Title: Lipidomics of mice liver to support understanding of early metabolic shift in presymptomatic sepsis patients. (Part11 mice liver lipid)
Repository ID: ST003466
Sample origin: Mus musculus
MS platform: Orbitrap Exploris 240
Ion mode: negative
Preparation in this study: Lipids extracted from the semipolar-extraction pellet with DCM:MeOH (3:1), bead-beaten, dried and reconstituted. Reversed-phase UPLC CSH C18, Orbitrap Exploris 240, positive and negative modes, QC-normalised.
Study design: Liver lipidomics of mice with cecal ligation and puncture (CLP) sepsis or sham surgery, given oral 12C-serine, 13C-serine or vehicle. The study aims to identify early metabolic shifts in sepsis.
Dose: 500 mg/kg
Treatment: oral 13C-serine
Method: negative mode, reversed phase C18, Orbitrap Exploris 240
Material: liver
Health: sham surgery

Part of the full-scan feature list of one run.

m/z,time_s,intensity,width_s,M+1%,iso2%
652.588,847,4.6e5,4,51,14
1321.328,852,2.8e6,4,126,-
1391.296,852,1.9e6,4,129,-
223.028,852,9.7e5,4,-,-
202.079,852,8.0e5,4,13,-
1311.299,852,7.8e5,4,119,-
678.604,852,7.2e5,4,40,-
1338.316,852,6.1e5,4,111,-
239.060,852,5.8e5,4,-,-
313.078,852,5.5e5,4,15,10
1402.185,852,3.8e5,4,78,75
668.575,852,3.6e5,3,-,-
859.690,853,2.8e6,5,56,20
927.678,853,7.2e5,5,59,21
1389.315,853,4.6e5,5,125,-
757.505,855,4.5e5,3,48,14
685.543,855,4.1e5,4,50,12
203.087,862,4.2e5,4,-,-
692.619,862,1.9e7,4,54,19
682.591,862,8.1e6,4,57,45
709.610,862,5.3e6,4,51,20
760.607,862,5.3e6,4,54,18
705.597,862,3.1e6,4,56,20
202.079,862,1.5e6,4,10,-
806.596,862,1.3e6,4,62,27
762.581,862,4.8e5,4,53,25
666.604,864,4.6e6,4,53,17
656.575,864,1.9e6,4,53,43
734.591,864,1.4e6,4,51,14
679.581,864,8.7e5,4,59,17
1395.347,867,1.5e6,3,135,-
1465.316,867,1.1e6,4,121,-
223.028,867,8.6e5,4,-,-
239.060,867,4.1e5,4,-,-
1412.333,867,4.1e5,4,128,-
1385.319,867,3.9e5,4,132,-
697.610,879,6.1e5,5,49,18
693.597,879,4.0e5,5,51,21
748.607,879,3.8e5,4,49,13
680.619,879,1.7e6,4,49,19
670.591,879,8.2e5,5,51,42
1470.367,880,1.3e6,3,104,89
1469.366,880,8.3e5,3,-,-
223.028,880,5.2e5,3,-,-
694.635,893,2.3e6,5,57,21
684.607,894,1.1e6,5,52,42
711.625,894,8.2e5,4,49,21
707.613,894,5.8e5,4,54,20
762.623,894,5.2e5,4,53,17
1421.949,910,8.2e5,5,90,43
1447.965,913,3.9e6,5,88,44
1469.947,913,1.2e6,5,91,46
1449.980,926,1.7e6,5,88,43
1471.962,926,5.5e5,5,92,51
1451.996,939,4.6e5,5,82,41
333.938,1246,3.6e5,178,-,-
238.932,1256,5.0e5,279,-,-
306.919,1258,6.0e5,238,-,-
510.881,1258,5.4e5,103,12,39
442.894,1258,5.0e5,120,-,-
374.906,1258,4.9e5,110,-,-
578.869,1260,5.6e5,91,-,-
714.843,1260,4.9e5,8,-,-
782.830,1260,3.9e5,7,-,-
430.928,1260,4.9e5,7,18,15
646.856,1260,4.6e5,77,-,-
498.915,1260,4.0e5,7,25,20
316.948,1261,2.9e6,8,5,2
452.922,1261,2.2e6,8,11,4
520.910,1261,2.1e6,7,9,5
656.885,1261,1.5e6,7,11,5
362.941,1261,1.4e6,7,19,12
724.872,1261,1.4e6,5,12,6
202.079,1261,1.2e6,8,13,-
792.860,1261,1.0e6,5,16,7
860.847,1261,6.2e5,5,16,-
672.858,1261,5.7e5,5,-,-
718.854,1261,5.7e5,6,18,-
634.890,1261,5.3e5,7,28,20
235.926,1261,4.9e5,12,-,-
566.903,1261,4.8e5,7,28,-
702.877,1261,4.1e5,7,28,24
248.960,1262,2.8e6,39,5,2
588.897,1262,2.2e6,7,12,5
384.935,1262,2.0e6,8,7,4
604.871,1262,7.8e5,5,-,-
536.884,1262,6.0e5,6,-,-
740.846,1262,5.4e5,5,-,-
808.833,1262,4.9e5,5,40,17
468.896,1262,4.5e5,5,-,-
876.821,1262,4.1e5,5,30,28
854.829,1262,3.9e5,5,28,25
226.966,1262,9.9e5,11,19,15
294.953,1262,9.9e5,9,18,15
650.867,1262,7.1e5,6,14,-
786.841,1262,4.8e5,6,30,14
203.087,1262,4.1e5,8,-,-
378.918,1263,7.6e5,8,-,-
582.880,1263,7.3e5,7,15,-
446.905,1263,4.4e5,9,-,-
310.931,1263,3.6e5,16,-,-
514.893,1263,5.8e5,8,-,-
235.926,1281,7.0e5,3,-,-
249.978,1281,6.2e5,3,-,-
352.853,1281,4.5e5,3,-,-
225.897,1281,3.5e5,3,-,-
249.978,1288,3.6e5,3,-,-
